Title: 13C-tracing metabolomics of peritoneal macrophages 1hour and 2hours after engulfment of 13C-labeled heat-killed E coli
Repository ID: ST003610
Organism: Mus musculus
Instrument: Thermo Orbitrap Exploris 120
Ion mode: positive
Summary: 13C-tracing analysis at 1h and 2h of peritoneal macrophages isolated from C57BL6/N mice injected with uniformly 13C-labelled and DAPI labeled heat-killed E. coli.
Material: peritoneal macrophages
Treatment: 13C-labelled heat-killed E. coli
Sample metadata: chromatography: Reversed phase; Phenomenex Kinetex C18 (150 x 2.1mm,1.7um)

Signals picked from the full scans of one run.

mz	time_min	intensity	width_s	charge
154.994	4.20	8.8e4	5	-
96.961	4.21	1.2e5	5	-
138.495	4.21	8.1e4	6	-
78.999	4.21	8.4e4	3	-
172.996	4.22	1.1e5	2	-
81.521	4.22	8.4e5	4	-
182.980	4.22	8.7e4	4	-
176.972	4.23	1.2e6	8	1
90.507	4.23	9.1e5	13	-
143.959	4.23	8.8e4	2	-
105.520	4.24	1.5e5	8	-
100.014	4.24	2.3e5	1	-
78.500	4.24	7.9e4	5	-
68.993	4.25	1.3e6	3	-
171.993	4.26	1.2e6	4	-
68.993	4.26	1.2e6	1	-
77.999	4.27	1.6e6	4	-
78.500	4.27	7.8e4	1	-
81.521	4.29	8.3e5	1	-
119.528	4.29	1.1e5	6	-
234.957	4.29	3.4e5	29	-
73.532	4.29	1.9e5	9	-
143.959	4.29	9.1e4	2	-
77.001	4.29	1.0e5	3	-
120.037	4.29	8.3e4	4	-
126.987	4.30	7.7e4	7	-
100.014	4.30	1.9e5	3	-
91.009	4.30	8.2e4	2	-
100.510	4.31	1.3e6	5	-
114.972	4.31	1.0e5	10	-
89.011	4.31	1.0e5	4	-
81.521	4.32	8.4e5	6	-
114.967	4.32	2.3e5	11	-
187.960	4.32	7.9e4	2	-
91.028	4.33	1.1e5	3	-
133.975	4.33	8.6e4	5	-
68.993	4.34	1.1e6	3	-
184.986	4.34	6.9e5	1	-
91.028	4.34	9.7e4	4	-
101.012	4.34	1.0e5	6	-
171.993	4.35	8.5e5	5	-
184.986	4.35	7.3e5	4	-
77.999	4.36	1.5e6	5	-
109.524	4.36	1.1e5	5	-
112.018	4.37	1.6e6	5	-
109.023	4.37	1.2e6	1	1
100.510	4.37	1.2e6	2	-
68.993	4.37	9.6e5	2	-
176.972	4.38	8.8e5	8	1
118.528	4.38	1.2e6	2	-
100.014	4.38	1.9e5	6	-
90.507	4.39	7.1e5	2	-
180.990	4.39	4.5e5	9	-
112.528	4.39	2.2e5	24	-
143.959	4.41	1.1e5	2	-
100.510	4.41	1.2e6	4	-
68.993	4.41	9.0e5	2	-
161.970	4.41	1.0e5	8	-
156.991	4.42	2.6e5	1	-
184.986	4.42	6.9e5	2	-
90.507	4.42	6.5e5	4	-
101.012	4.42	8.2e4	3	-
118.528	4.43	1.3e6	3	-
87.004	4.44	1.2e6	17	-
156.991	4.44	2.6e5	1	-
88.509	4.44	1.4e6	3	-
100.014	4.44	2.0e5	1	-
112.520	4.44	9.5e4	1	-
81.521	4.45	8.3e5	4	-
156.991	4.46	2.6e5	1	-
98.016	4.46	1.5e5	9	-
90.507	4.46	6.5e5	1	-
68.993	4.47	8.3e5	2	-
112.520	4.47	1.1e5	2	-
186.956	4.47	1.1e6	2	-
109.023	4.47	8.2e5	10	-
156.991	4.47	2.2e5	1	-
143.959	4.47	1.3e5	4	-
90.507	4.48	7.1e5	2	-
87.004	4.48	1.3e6	2	-
91.505	4.48	2.4e5	6	-
118.528	4.49	1.1e6	4	-
68.994	4.49	8.0e5	1	-
100.014	4.49	1.9e5	8	-
161.970	4.49	1.0e5	7	-
88.509	4.50	1.3e6	2	-
100.510	4.51	1.3e6	9	-
68.993	4.52	7.5e5	3	-
90.507	4.52	7.4e5	2	-
81.521	4.52	8.6e5	6	-
118.528	4.53	9.2e5	2	-
88.509	4.53	1.2e6	3	-
70.013	4.55	2.4e5	9	-
118.528	4.55	9.3e5	2	-
98.510	4.55	1.4e5	2	-
115.964	4.56	2.7e5	2	-
90.507	4.56	7.0e5	3	-
184.986	4.56	5.7e5	2	-
98.014	4.56	1.0e5	3	-
84.081	4.57	1.2e6	16	-
100.510	4.57	1.1e6	1	-
118.528	4.58	9.3e5	3	-
176.972	4.58	6.5e5	4	-
119.029	4.58	1.1e5	5	-
158.003	4.58	3.9e5	3	1
101.012	4.59	7.9e4	2	-
88.509	4.59	1.1e6	2	-
97.515	4.60	1.6e6	5	-
68.993	4.60	7.5e5	3	-
176.972	4.60	6.1e5	4	1
77.999	4.60	1.2e6	4	-
186.956	4.60	9.1e5	5	-
112.520	4.60	8.7e4	7	-
184.986	4.61	5.4e5	5	-
161.970	4.61	8.7e4	3	-
89.011	4.61	7.6e4	4	-
90.507	4.61	6.3e5	2	-
88.509	4.62	1.0e6	2	-
81.521	4.62	7.6e5	3	-
115.964	4.62	2.4e5	2	-
202.078	4.64	9.1e5	6	-
91.505	4.65	2.0e5	5	-
68.993	4.65	7.0e5	4	-
82.537	4.65	6.4e5	38	-
79.018	4.65	3.2e5	14	-
143.959	4.65	9.8e4	8	-
118.528	4.65	7.7e5	1	-
90.507	4.65	6.3e5	3	-
87.004	4.66	1.5e6	14	-
184.986	4.66	5.7e5	1	-
161.969	4.66	7.7e4	2	-
100.510	4.67	1.1e6	2	-
186.956	4.67	8.3e5	1	-
100.014	4.67	1.6e5	4	-
143.959	4.68	7.7e4	1	-
158.003	4.68	3.6e5	12	-
97.515	4.69	1.5e6	15	-
180.990	4.69	2.9e5	2	-
119.029	4.69	1.0e5	5	-
90.507	4.69	6.2e5	1	-
184.986	4.69	4.9e5	3	-
156.991	4.70	1.6e5	7	-
161.970	4.71	9.2e4	3	-
98.015	4.71	7.7e4	2	-
91.505	4.71	2.2e5	2	-
101.012	4.71	7.7e4	1	-
176.972	4.72	5.4e5	2	-
101.012	4.72	8.3e4	2	-
88.509	4.73	8.8e5	6	-
81.521	4.73	7.7e5	14	-
184.986	4.73	5.4e5	2	-
87.004	4.73	1.4e6	4	-
115.964	4.73	2.1e5	3	-
143.959	4.73	1.0e5	3	-
119.029	4.74	7.7e4	4	-
202.078	4.74	8.7e5	4	-
68.993	4.74	6.1e5	5	-
161.970	4.74	9.4e4	3	-
98.514	4.75	2.0e5	4	-
90.507	4.76	5.6e5	2	-
118.528	4.76	7.8e5	6	-
90.507	4.78	5.1e5	3	-
70.013	4.78	2.3e5	4	-
115.964	4.78	1.9e5	2	-
143.959	4.79	9.6e4	2	-
176.972	4.79	4.8e5	2	-
202.078	4.80	8.5e5	2	-
91.505	4.81	1.9e5	15	-
87.004	4.82	1.3e6	3	-
180.990	4.82	2.8e5	5	-
156.991	4.82	1.2e5	12	-
202.078	4.83	8.3e5	3	-
100.014	4.83	1.9e5	15	-
90.507	4.83	5.0e5	4	-
115.964	4.83	1.9e5	5	-
68.993	4.84	5.1e5	10	-
84.081	4.84	1.6e6	25	-
87.004	4.84	1.3e6	3	-
79.018	4.84	4.0e5	14	-
158.003	4.84	3.4e5	10	-
176.972	4.86	5.2e5	5	-
70.013	4.87	2.9e5	8	-
186.956	4.88	7.5e5	3	-
118.528	4.89	6.8e5	6	-
90.507	4.90	4.9e5	2	-
87.004	4.92	1.3e6	5	-
186.956	4.92	7.2e5	4	-
143.959	4.92	1.0e5	3	-
176.972	4.93	4.9e5	2	-
119.029	4.93	8.1e4	5	-
77.999	4.94	9.0e5	7	-
88.509	4.94	6.8e5	1	-
202.078	4.95	8.8e5	7	-
90.507	4.95	5.1e5	3	-
